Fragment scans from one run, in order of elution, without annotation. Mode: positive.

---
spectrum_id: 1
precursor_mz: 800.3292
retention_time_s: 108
masses: [261.1216, 280.0971, 281.1003, 282.0932, 283.1051, 345.0757, 363.0866, 410.1541, 410.6570, 540.2113, 540.7129, 541.2117, 605.1889]
heights: [318, 10000, 704, 253, 385, 920, 784, 1033, 395, 2091, 1337, 644, 434]

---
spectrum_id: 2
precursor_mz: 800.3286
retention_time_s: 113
masses: [261.1242, 280.0975, 281.0999, 283.1065, 345.0769, 363.0870, 410.1549, 410.6574, 540.2131, 540.7142, 541.2147, 605.1917]
heights: [206, 10000, 615, 285, 1429, 801, 993, 485, 2515, 1614, 782, 550]

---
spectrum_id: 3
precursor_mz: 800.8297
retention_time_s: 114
masses: [261.1220, 280.0969, 281.0990, 282.0931, 283.1053, 345.0758, 363.0862, 410.1544, 410.6559, 540.2114, 540.7127, 541.2139, 605.1887]
heights: [235, 10000, 681, 269, 392, 1245, 815, 1049, 456, 2343, 1602, 641, 405]

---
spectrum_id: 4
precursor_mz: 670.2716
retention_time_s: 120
masses: [261.1232, 280.0967, 281.0872, 299.0921, 317.1004, 410.1534, 410.6570, 411.1554, 477.2008, 540.2129, 540.7153]
heights: [632, 10000, 1476, 1193, 524, 3235, 1844, 549, 693, 1008, 427]

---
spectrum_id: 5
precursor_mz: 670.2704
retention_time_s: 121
masses: [261.1232, 280.0968, 281.0969, 317.0995, 410.1541, 410.6552, 411.1553, 540.2130, 540.7157]
heights: [555, 10000, 664, 498, 2764, 1566, 637, 619, 395]

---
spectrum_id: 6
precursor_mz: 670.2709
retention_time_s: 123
masses: [261.1255, 280.0967, 281.0999, 410.1538, 410.6559, 411.1580, 540.2131, 540.7130]
heights: [346, 10000, 896, 3474, 1422, 373, 720, 690]

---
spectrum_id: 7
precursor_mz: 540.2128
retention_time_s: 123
masses: [261.1246, 280.0956, 283.1053, 284.1089, 299.0692, 317.0811, 335.0921, 345.0763, 363.0873, 410.1549]
heights: [497, 1636, 10000, 763, 826, 784, 786, 1038, 773, 540]

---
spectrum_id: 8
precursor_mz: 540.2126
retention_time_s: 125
masses: [261.1233, 280.0970, 281.0987, 283.1054, 284.1090, 299.0704, 317.0802, 335.0916, 345.0750, 363.0886, 410.1545, 410.6536]
heights: [919, 3545, 275, 10000, 910, 748, 549, 659, 589, 298, 844, 463]

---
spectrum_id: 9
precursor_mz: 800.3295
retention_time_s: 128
masses: [261.1226, 280.0971, 281.1001, 283.1068, 345.0758, 410.1545, 410.6576, 540.2136, 540.7142, 541.2147]
heights: [223, 10000, 765, 290, 231, 973, 432, 2054, 1425, 544]

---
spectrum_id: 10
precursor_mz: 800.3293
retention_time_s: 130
masses: [280.0968, 281.0997, 282.0924, 283.1055, 345.0763, 410.1555, 540.2116, 540.7140, 541.2145, 541.7203]
heights: [10000, 643, 285, 557, 532, 1005, 2291, 1426, 865, 317]

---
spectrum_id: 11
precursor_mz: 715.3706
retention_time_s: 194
masses: [84.9595, 249.0907, 295.0965, 296.0986, 313.1075, 314.1098, 331.1177, 332.1212, 505.2336, 506.2355, 523.2429, 524.2468]
heights: [792, 502, 7710, 1091, 10000, 1331, 6582, 1008, 5996, 1956, 2859, 844]

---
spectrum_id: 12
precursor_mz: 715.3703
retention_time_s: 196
masses: [84.9600, 249.0907, 295.0963, 296.1002, 313.1074, 314.1107, 331.1174, 332.1198, 505.2321, 506.2382, 523.2422, 524.2504]
heights: [776, 536, 9141, 1072, 10000, 1996, 7847, 1171, 7788, 1957, 3347, 764]

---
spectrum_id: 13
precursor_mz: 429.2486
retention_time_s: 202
masses: [70.0655, 183.1500, 211.1440, 212.1474, 219.1112, 220.1075, 233.1268]
heights: [460, 471, 10000, 1105, 1014, 1311, 825]

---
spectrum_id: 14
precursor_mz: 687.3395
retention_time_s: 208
masses: [84.9601, 249.0892, 267.1021, 285.1127, 295.0960, 296.0992, 313.1073, 314.1092, 331.1177, 332.1210, 477.2020, 495.2135, 505.2323, 506.2366, 523.2431, 524.2472]
heights: [508, 453, 717, 629, 7568, 1199, 10000, 1345, 7007, 814, 1351, 1316, 4482, 1106, 1932, 554]

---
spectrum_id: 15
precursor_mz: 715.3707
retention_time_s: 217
masses: [84.9598, 249.0909, 267.1013, 285.1141, 295.0968, 296.1001, 303.1244, 313.1066, 314.1105, 331.1178, 332.1199, 505.2331, 506.2365, 523.2432, 524.2482]
heights: [410, 576, 450, 463, 7964, 1064, 350, 10000, 1310, 6587, 936, 6089, 1627, 2549, 592]

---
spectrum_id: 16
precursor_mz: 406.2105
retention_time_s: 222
masses: [195.0991, 196.0734, 197.0765, 197.1290, 198.0531, 211.1450, 214.0840]
heights: [253, 10000, 1378, 1022, 555, 2448, 308]

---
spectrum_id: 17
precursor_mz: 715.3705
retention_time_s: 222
masses: [84.9602, 249.0910, 267.1020, 285.1125, 295.0966, 296.0990, 303.1248, 313.1073, 314.1118, 331.1177, 332.1213, 505.2322, 506.2350, 507.2372, 523.2437, 524.2467]
heights: [504, 547, 544, 584, 8535, 1158, 234, 10000, 1396, 6450, 889, 7827, 1952, 306, 2939, 712]

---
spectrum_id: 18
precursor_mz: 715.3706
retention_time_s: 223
masses: [84.9598, 249.0912, 267.1019, 285.1131, 295.0964, 296.1000, 303.1233, 313.1074, 314.1100, 331.1177, 332.1212, 333.1214, 505.2331, 506.2373, 507.2366, 523.2436, 524.2479]
heights: [559, 409, 504, 508, 8018, 1270, 261, 10000, 1483, 6279, 818, 230, 6006, 1561, 234, 2346, 614]

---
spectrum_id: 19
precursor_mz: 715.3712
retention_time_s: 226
masses: [84.9598, 249.0909, 267.1026, 285.1132, 295.0968, 296.1001, 303.1233, 313.1073, 314.1107, 331.1185, 332.1208, 477.2378, 505.2338, 506.2372, 507.2387, 523.2448, 524.2476]
heights: [397, 391, 543, 423, 8726, 1219, 247, 10000, 1433, 5938, 756, 204, 6665, 1846, 334, 2581, 677]

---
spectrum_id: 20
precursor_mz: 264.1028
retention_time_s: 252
masses: [70.0657, 91.0545, 120.0811, 138.0562, 151.0456, 160.0526, 169.0585, 199.0629, 219.0908, 245.1294, 264.1024]
heights: [630, 663, 660, 484, 605, 519, 628, 920, 866, 434, 10000]

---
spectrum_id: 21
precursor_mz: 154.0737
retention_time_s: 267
masses: [70.0653, 97.0767, 154.0737]
heights: [3538, 538, 10000]

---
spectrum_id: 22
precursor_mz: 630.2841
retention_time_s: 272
masses: [264.1022, 265.1042, 266.0986, 386.1612, 386.6636, 387.1635, 508.2202]
heights: [10000, 695, 306, 2588, 1550, 420, 272]

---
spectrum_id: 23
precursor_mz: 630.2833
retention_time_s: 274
masses: [245.1291, 264.1022, 265.1042, 266.0999, 386.1622, 386.6633, 387.1662, 388.1703, 389.1717, 508.2197]
heights: [409, 10000, 628, 258, 2551, 1073, 362, 201, 293, 244]

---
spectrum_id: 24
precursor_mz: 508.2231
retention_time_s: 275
masses: [245.1284, 264.1022, 265.1042, 267.1102, 268.1136, 283.0753, 301.0860, 386.1635]
heights: [479, 5020, 364, 10000, 468, 266, 232, 455]

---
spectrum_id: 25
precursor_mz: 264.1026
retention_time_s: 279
masses: [70.0653, 91.0547, 120.0799, 138.0576, 154.0735, 160.0514, 169.0573, 199.0638, 245.1293, 262.0974, 264.1012]
heights: [530, 598, 870, 916, 671, 699, 1024, 631, 935, 754, 10000]

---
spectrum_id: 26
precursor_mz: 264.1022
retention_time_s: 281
masses: [91.0544, 120.0808, 153.0649, 199.0625, 245.1279, 264.1019]
heights: [959, 826, 558, 985, 1007, 10000]

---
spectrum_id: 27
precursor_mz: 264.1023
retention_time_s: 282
masses: [70.0651, 91.0551, 120.0468, 120.0811, 138.0577, 154.0738, 160.0522, 169.0566, 199.0629, 245.1284, 264.1024]
heights: [906, 746, 501, 916, 690, 610, 767, 588, 887, 658, 10000]

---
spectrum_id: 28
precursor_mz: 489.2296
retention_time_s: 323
masses: [243.0874, 244.0912, 245.1298, 246.0371, 247.1439, 489.2320]
heights: [10000, 1470, 534, 683, 1095, 337]

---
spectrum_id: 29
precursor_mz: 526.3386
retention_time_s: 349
masses: [130.0651, 131.0685, 132.0805, 170.0608, 227.1754, 229.1557, 273.0402, 300.1707, 301.1736]
heights: [10000, 1210, 254, 255, 388, 260, 269, 6836, 1179]

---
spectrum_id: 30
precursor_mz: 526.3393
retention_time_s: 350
masses: [130.0648, 131.0681, 229.1546, 273.0393, 274.0424, 275.0362, 300.1700, 301.1728]
heights: [10000, 944, 492, 1000, 359, 918, 5332, 750]

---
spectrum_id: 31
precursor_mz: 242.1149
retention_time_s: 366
masses: [70.0650, 91.0545, 98.0596, 119.0490, 120.0803, 154.0739, 185.1076, 186.1153, 242.1162]
heights: [3504, 4219, 2089, 2613, 6278, 4098, 4813, 3430, 10000]

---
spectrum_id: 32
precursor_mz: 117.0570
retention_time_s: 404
masses: [89.0387, 90.0459, 91.0501, 115.0538, 117.0571]
heights: [4856, 2886, 286, 275, 10000]

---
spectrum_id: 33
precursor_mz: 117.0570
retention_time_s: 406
masses: [89.0385, 90.0458, 91.0505, 117.0571]
heights: [4980, 3091, 437, 10000]

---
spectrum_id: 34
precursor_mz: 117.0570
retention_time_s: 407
masses: [89.0383, 90.0460, 115.0547, 117.0572]
heights: [5264, 2952, 451, 10000]

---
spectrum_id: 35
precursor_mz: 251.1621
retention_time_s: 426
masses: [91.0540, 118.0643, 144.0805, 172.0749, 251.1611]
heights: [1831, 4368, 7303, 5701, 10000]

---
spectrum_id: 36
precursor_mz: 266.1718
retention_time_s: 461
masses: [250.0054, 266.1725]
heights: [438, 10000]

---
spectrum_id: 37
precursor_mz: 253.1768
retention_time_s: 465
masses: [120.0440, 173.0837, 207.1128, 211.0871, 237.0645, 253.1773]
heights: [1412, 510, 823, 938, 527, 10000]

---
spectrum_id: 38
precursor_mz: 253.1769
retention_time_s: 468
masses: [120.0432, 211.0887, 251.1733, 253.1772]
heights: [482, 403, 383, 10000]

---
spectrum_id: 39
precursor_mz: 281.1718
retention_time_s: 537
masses: [91.0546, 119.0489, 149.0240, 281.1720]
heights: [707, 5317, 522, 10000]

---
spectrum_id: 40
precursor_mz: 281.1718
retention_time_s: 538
masses: [119.0488, 149.0232, 281.1717]
heights: [2192, 489, 10000]

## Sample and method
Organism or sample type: Burkholderia
Acquired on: impact
Time: 48 h
Extract: ethyl acetate
Medium: LB
Dataset: Burkholderia trimethoprim LB
Tags: Burkholderia, Trimethoprim
MassIVE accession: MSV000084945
